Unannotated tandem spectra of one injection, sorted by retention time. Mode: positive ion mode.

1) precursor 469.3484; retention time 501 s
469.3524 100
411.3505 13
139.1476 12
466.5451 11
97.0998 11
249.0630 10
467.5306 9
81.0706 8
123.1146 8
125.1285 7

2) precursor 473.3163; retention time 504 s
361.1920 100
473.3197 75
305.1271 47
249.0681 42
417.2530 37
306.1288 17
418.2615 16
97.0996 15
291.3027 10
411.3375 9

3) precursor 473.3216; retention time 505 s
473.3147 100
361.1922 89
249.0662 86
305.1285 71
417.2537 49
311.2969 35
81.0684 33
95.0835 30
471.3318 30
325.3044 26

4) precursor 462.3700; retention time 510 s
311.2957 100
312.2976 20
339.3199 12
249.2550 8
115.0743 7
85.0972 7
255.2363 6
460.3325 6
135.0837 5
227.2038 5

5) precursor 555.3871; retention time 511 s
555.3870 100
535.4612 7
553.4108 4
552.4890 3
536.4558 3
283.1691 2
86.0593 2
553.4869 2
227.1986 2
309.2765 1

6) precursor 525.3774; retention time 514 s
525.3770 100
522.3879 10
165.1587 9
345.3484 8
290.2954 6
522.5843 6
405.3872 6
509.3725 5
513.5056 5
523.4382 5

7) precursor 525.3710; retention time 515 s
525.3754 100
97.1007 8
522.5950 7
151.1479 7
205.1859 6
122.1077 5
163.1464 5
109.1047 5
405.3658 5
523.3976 5

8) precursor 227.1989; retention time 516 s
227.2005 100
184.1648 8
194.1630 5
224.9115 5

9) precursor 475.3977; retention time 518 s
311.2936 100
312.2961 23
98.9836 21
311.2608 9
267.1754 6
352.2153 5
137.0051 4
391.0123 4
433.2836 4
156.9906 4

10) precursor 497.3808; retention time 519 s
497.3795 100
494.5683 12
83.0828 7
97.1023 6
98.9838 5
319.3394 5
137.1301 4
317.3180 4
495.5626 3
105.0755 3

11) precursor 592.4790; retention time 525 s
227.1989 100
199.1678 97
255.2308 78
592.4823 74
171.1367 51
228.2030 16
117.0895 13
200.1725 11
311.2908 10
256.2332 10

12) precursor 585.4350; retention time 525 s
585.4318 100
583.4142 17
345.3482 10
117.0893 9
81.0682 9
233.1714 5
403.3930 5
465.3975 5
405.3777 4
109.1007 4

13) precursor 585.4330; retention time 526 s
585.4348 100
583.4191 26
583.4550 13
117.0887 9
115.1114 8
175.1325 7
345.3501 6
465.3892 6
81.0678 6
255.2350 5

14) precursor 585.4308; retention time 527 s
585.4352 100
583.4237 25
117.0910 12
135.1133 7
83.0838 7
465.4037 7
175.1234 6
117.0459 5
311.2926 5
407.8911 5

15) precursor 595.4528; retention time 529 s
310.3106 100
595.4508 97
117.0887 88
311.3005 68
593.6005 56
255.2307 47
86.0587 41
171.1342 39
227.2017 38
592.4937 37

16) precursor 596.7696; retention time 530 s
117.0901 100
311.3111 73
477.4032 65
310.3100 61
593.5958 61
117.0552 55
175.1328 51
233.1696 51
171.1370 42
131.1005 34

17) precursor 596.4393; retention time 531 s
117.0888 100
86.0579 65
310.3150 57
233.1697 53
87.0442 47
311.2862 47
313.1930 44
166.1300 39
115.0698 37
227.1985 36

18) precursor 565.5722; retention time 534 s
310.3105 100
282.2803 86
565.5707 79
311.3119 40
299.3096 37
327.3365 25
117.0892 16
294.1940 16
491.4398 14
302.2092 14

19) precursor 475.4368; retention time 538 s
98.9819 100
267.1693 17
435.3600 11
436.3765 6
116.9925 4
473.2749 4
269.1807 3
227.1885 3
167.1829 3
435.3131 3

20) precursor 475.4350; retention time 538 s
98.9830 100
435.3574 37
267.1728 12
116.9935 9
473.2787 7
320.2339 7
473.3129 7
83.0792 7
385.3692 6
312.2869 6

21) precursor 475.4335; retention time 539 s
98.9824 100
267.1710 15
435.3595 13
116.9925 10
436.3648 7
203.1196 7
115.0791 5
473.3105 5
473.2641 5
80.9715 4

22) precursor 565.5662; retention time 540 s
310.3100 100
282.2780 94
565.5687 82
311.3133 24
327.3346 22
299.3053 21
281.2945 16
283.2798 15
309.3258 12
175.1289 7

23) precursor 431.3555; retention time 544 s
98.9829 100
429.2899 9
116.9906 6
155.0952 5
137.0631 4
340.2562 4
167.0669 4
149.0958 4
228.9929 4
231.2006 4

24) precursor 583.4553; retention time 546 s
583.4607 100
580.8829 19
581.3942 13
81.0299 12
255.1559 10
580.5140 10
581.8842 10
283.2713 9
580.5543 7
93.0652 7

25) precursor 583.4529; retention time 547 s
583.4510 100
580.8814 16
81.0313 15
109.0999 13
580.3947 13
117.0890 12
227.1957 12
255.2350 12
494.8807 10
387.2518 9

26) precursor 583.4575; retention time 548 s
583.4539 100
580.3889 34
580.4575 21
580.8922 20
244.1617 14
121.0998 14
81.0695 13
99.0793 13
444.2737 12
581.3984 12

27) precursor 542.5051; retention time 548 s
542.5128 100
524.5033 56
540.5417 30
270.2796 24
506.5052 21
312.2878 17
526.5153 17
171.1408 17
311.2928 15
525.4998 15

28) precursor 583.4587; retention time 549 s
580.5249 100
401.4125 59
213.1638 54
141.1621 52
581.4459 50
209.1331 46
580.5622 46
311.2932 45
291.2300 41
414.9676 38

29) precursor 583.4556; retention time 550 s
583.4561 100
581.4470 18
117.0895 17
111.1154 8
283.2595 7
214.1395 7
580.3828 6
562.5096 6
157.1005 6
215.1451 6

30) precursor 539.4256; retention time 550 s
282.2764 100
539.4319 57
537.5336 37
283.2800 27
270.2797 26
252.2710 20
525.5068 15
299.3083 14
197.1216 13
288.0110 12

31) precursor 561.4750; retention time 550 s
310.3105 100
282.2788 83
367.3549 38
227.1988 30
559.3865 23
299.3057 18
327.3341 17
309.3245 14
283.2806 13
124.0844 13

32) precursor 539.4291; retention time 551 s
539.4269 100
282.2808 33
537.5310 15
524.5087 13
87.0401 8
256.2326 8
311.2976 8
252.2732 7
271.2770 7
506.4892 7

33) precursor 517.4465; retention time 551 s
515.3580 100
367.3517 74
368.3556 41
227.1992 32
195.1285 11
227.1735 10
98.9830 10
514.3386 9
89.0558 8
330.2617 8

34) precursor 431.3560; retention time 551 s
98.9830 100
429.3693 22
429.2839 10
191.1059 6
205.1243 6
415.2524 6
165.0890 6
116.9947 5
151.0791 5
175.0722 5

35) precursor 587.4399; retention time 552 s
584.4523 100
585.4545 62
175.1315 29
135.1152 16
117.0916 14
583.4405 13
233.1749 12
349.2704 10
177.0641 10
558.0294 9

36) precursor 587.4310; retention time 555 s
584.4468 100
175.1343 55
117.0877 39
585.4462 30
233.1788 27
291.2202 15
118.0947 14
111.1125 11
147.1179 10
157.1233 9

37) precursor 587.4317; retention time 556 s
117.0892 100
584.4458 81
175.1315 66
233.1749 46
146.1124 34
585.4540 24
118.0931 21
137.1045 18
394.3781 16
584.3941 15

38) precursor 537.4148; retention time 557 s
537.4144 100
282.2795 9
283.2836 4
281.2964 4
327.2009 4
509.3869 3
299.3032 3
518.2902 3
326.1900 3
87.0434 2

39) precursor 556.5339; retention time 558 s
227.1985 100
556.5319 66
124.0862 38
171.1346 29
538.5251 24
199.1684 22
266.2892 20
228.2039 20
283.2613 19
536.4971 16

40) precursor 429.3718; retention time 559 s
429.3769 100
165.0916 31
167.0698 21
205.1206 18
427.3077 12
191.1075 11
233.1557 11
138.1093 9
159.0796 9
161.0965 9

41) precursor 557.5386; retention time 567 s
538.5212 100
284.2958 92
539.5208 67
520.5079 36
557.5359 35
266.2758 27
554.4329 24
87.0411 22
270.2810 22
123.1219 18

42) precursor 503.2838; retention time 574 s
503.2802 100
457.2756 20
501.3374 18
139.0044 12
501.3091 11
191.0705 10
311.2959 9
154.1251 8
399.2323 8
89.0574 8

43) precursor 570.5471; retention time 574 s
570.5476 100
284.2943 57
552.5342 50
534.5262 39
266.2770 18
553.5485 13
568.4148 12
254.2839 10
550.5167 10
567.8723 10

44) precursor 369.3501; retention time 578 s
369.3528 100
161.1291 13
147.1133 12
135.1149 9
123.1154 8
121.0989 7
243.2070 7
83.0842 6
133.1019 6
247.2402 5

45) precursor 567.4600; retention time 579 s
567.4538 100
552.5336 51
565.5638 29
282.2786 24
310.3132 22
299.3065 19
298.3057 18
311.2975 18
328.3582 17
281.2971 16

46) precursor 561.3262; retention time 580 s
561.3214 100
559.3775 100
310.3155 26
227.1987 24
515.3237 17
282.2743 12
411.2789 11
559.3218 11
98.9833 10
255.2281 10

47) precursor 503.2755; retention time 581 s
503.2791 100
501.3537 23
501.3119 14
97.0622 10
161.0553 9
245.2017 9
411.2716 9
459.2252 8
482.4000 8
400.2352 7

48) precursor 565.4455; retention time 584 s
565.4460 100
282.2797 28
563.3815 18
310.3163 16
311.2932 14
133.0817 11
171.1103 9
203.1767 9
302.2683 9
197.1907 9

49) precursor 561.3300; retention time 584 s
561.3236 100
559.3829 67
124.0868 24
282.2762 18
255.2290 15
227.1974 14
516.3290 10
517.2544 10
203.1793 8
395.4040 8

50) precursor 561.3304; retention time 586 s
559.3788 100
282.2741 11
327.3304 11
559.3035 10
285.1225 7
183.0616 7
199.1641 7
227.1975 6
255.2226 6
396.3874 6

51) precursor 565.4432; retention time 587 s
565.4470 100
310.3046 15
562.3366 14
563.3702 14
300.2878 12
101.0666 9
283.2776 8
208.1335 8
310.2083 7
481.6656 7

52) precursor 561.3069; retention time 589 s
559.3787 100
559.5322 13
299.1463 11
124.0868 10
516.3282 8
310.3207 8
546.5791 8
332.1736 8
126.0877 8
283.2690 8

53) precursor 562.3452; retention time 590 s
559.3801 100
560.3865 37
282.2832 37
515.3128 25
123.1155 24
516.3188 20
280.2077 17
124.0842 16
81.0695 15
175.1290 15

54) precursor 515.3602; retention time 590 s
515.3555 100
176.9624 10
469.3199 8
513.3516 7
256.2588 6
512.5084 6
257.2466 5
513.4466 5
327.1958 4
369.2191 4

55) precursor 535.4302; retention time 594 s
264.2673 100
520.5083 33
535.4290 16
282.2810 10
256.2625 10
252.2592 7
333.2553 7
532.3824 6
81.0700 6
287.1467 6

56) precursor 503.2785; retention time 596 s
503.2827 100
399.2298 8
500.2188 8
501.3681 7
345.1972 6
264.2740 6
450.2807 5
457.2452 5
475.2832 5

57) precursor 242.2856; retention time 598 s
242.2822 100
85.1005 10

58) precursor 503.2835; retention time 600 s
503.2829 100
457.2729 26
501.3241 24
261.0451 10
463.4036 7
501.1705 7
323.1829 7
399.2388 7
325.3419 6
427.3871 6

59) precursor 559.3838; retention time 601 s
559.3812 100
124.0861 19
515.3303 13
552.5806 11
87.0450 10
557.5154 10
227.1978 9
556.4465 9
264.2701 9
556.3716 9

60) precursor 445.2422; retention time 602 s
445.2409 100
443.3387 22
399.2406 10
443.2897 10
400.2194 9
123.1115 7
415.8528 6
386.3426 5
393.2374 5
399.3113 4

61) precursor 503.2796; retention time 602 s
503.2779 100
501.3141 15
500.2722 7
399.2358 7
162.9026 6
501.3719 5
484.4178 5

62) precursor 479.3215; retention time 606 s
479.3231 100
98.9858 10
459.2740 9
465.3607 9
477.4055 8
470.2974 8
423.2397 7
477.2620 7
311.1326 6

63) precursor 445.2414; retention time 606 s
445.2357 100
443.3315 15
443.3034 11
165.0956 9
425.2526 6
399.2328 6
293.1174 5
443.2248 5
119.0517 4
206.1222 4

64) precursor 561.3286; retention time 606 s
561.3275 100
559.3829 96
559.5087 13
124.0834 8
213.0712 5
457.2371 5
237.1362 5
330.8465 4
516.3163 4
558.3712 4

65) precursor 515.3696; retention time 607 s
513.5066 100
512.5239 77
273.2350 67
469.3124 65
256.9406 56
476.9924 56
513.2659 56
511.4853 53
513.3641 53
313.1833 51

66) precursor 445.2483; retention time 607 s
399.2260 100
443.3352 78
161.0584 54
342.1890 46
402.0081 42
401.0323 38
163.1111 37
165.0905 37
443.2503 35
167.0636 34

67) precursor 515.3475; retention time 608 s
515.3514 100
513.4120 12
513.5124 9
470.3193 8
513.3450 8
283.2806 8
387.3562 7
447.2398 6
469.2951 6
414.2565 6

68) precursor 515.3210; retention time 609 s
513.8077 100
254.1362 89
306.1024 89
311.1339 73
435.0204 73
274.1212 68
275.1069 62
512.4923 62
351.0005 57
489.8018 54

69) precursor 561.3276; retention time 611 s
559.3833 100
561.3254 85
559.5117 18
515.3232 13
183.0638 9
516.3837 8
411.2706 8
559.0275 8
357.1895 7
558.4670 7

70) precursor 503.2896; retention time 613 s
457.2738 100
131.8442 88
205.1095 44
458.2856 44
461.1404 40
400.2346 37
353.2267 35

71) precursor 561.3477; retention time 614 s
559.3764 100
516.3364 16
528.1508 10
203.1292 9
228.1174 9
457.2440 9
333.8477 7
415.2167 7
502.7959 7
279.2243 6

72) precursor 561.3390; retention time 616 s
559.3807 100
515.3256 20
256.1541 6
558.2347 6
183.0626 6
457.2688 5
543.5233 5
311.2865 5
517.3317 5
558.3647 5

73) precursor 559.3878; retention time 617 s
559.3798 100
387.8675 13
469.3029 8
431.4444 7
513.3309 7
514.3489 7
492.9840 7
516.3050 7
513.7353 6
457.2846 5

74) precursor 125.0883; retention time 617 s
125.0890 100
83.0597 38

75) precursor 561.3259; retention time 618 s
561.3303 100
559.3829 82
559.5206 13
310.3041 13
516.3253 7
517.4384 7
558.4992 6
515.3256 6
140.0764 5
250.9239 5

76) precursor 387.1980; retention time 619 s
387.1964 100
385.2840 27
234.9911 13
135.0050 10
385.2445 10
133.0848 9
138.9507 7
299.1850 5
341.1899 5

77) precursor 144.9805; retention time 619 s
121.9645 100
144.9812 22
131.9625 11

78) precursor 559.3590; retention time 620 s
124.0900 100
556.4586 100
557.4467 94
544.9362 81
478.9900 72
557.3491 66
125.0857 62
519.2648 62
540.9513 62
87.0412 59

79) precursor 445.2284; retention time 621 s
443.2941 100
400.2311 92
443.3528 86
443.2594 82
443.3303 80
399.2508 63
342.1984 53
428.3709 51
333.2335 43
402.2359 43

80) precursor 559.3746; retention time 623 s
559.3812 100
87.0409 14
515.3364 10
387.1882 9
520.9962 9
219.2085 8
427.2669 8
329.2034 7
399.1845 6
516.3185 6

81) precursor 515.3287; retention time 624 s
512.5003 100
513.4315 73
470.3270 67
469.2918 58
166.0925 56
85.0995 54
512.2748 52
369.2433 50
513.3049 46
513.5237 40

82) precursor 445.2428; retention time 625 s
445.2392 100
443.3329 12
399.2281 11
443.2969 10
428.4110 6
341.1943 5
290.2490 5

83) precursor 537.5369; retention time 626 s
282.2781 100
537.5373 68
283.2848 26
299.3009 20
300.2981 8
281.2936 7
284.2846 5
301.3086 4
97.0954 4
311.2981 4

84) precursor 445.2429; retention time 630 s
445.2416 100
443.2943 14
184.0661 11
442.2624 9
379.1659 8
443.4287 5

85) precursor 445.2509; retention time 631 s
443.3286 100
399.2009 85
406.4922 60
443.2819 60
259.0166 44
401.2381 42
266.0774 38
367.0715 35
383.9722 35

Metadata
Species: Homo sapiens
MS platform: maXis impact HD
Extract: 90% ethanol-water
Method: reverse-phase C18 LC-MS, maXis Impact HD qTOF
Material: stool (fecal swab)
Data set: American Gut Phase 1 - Metabolomics
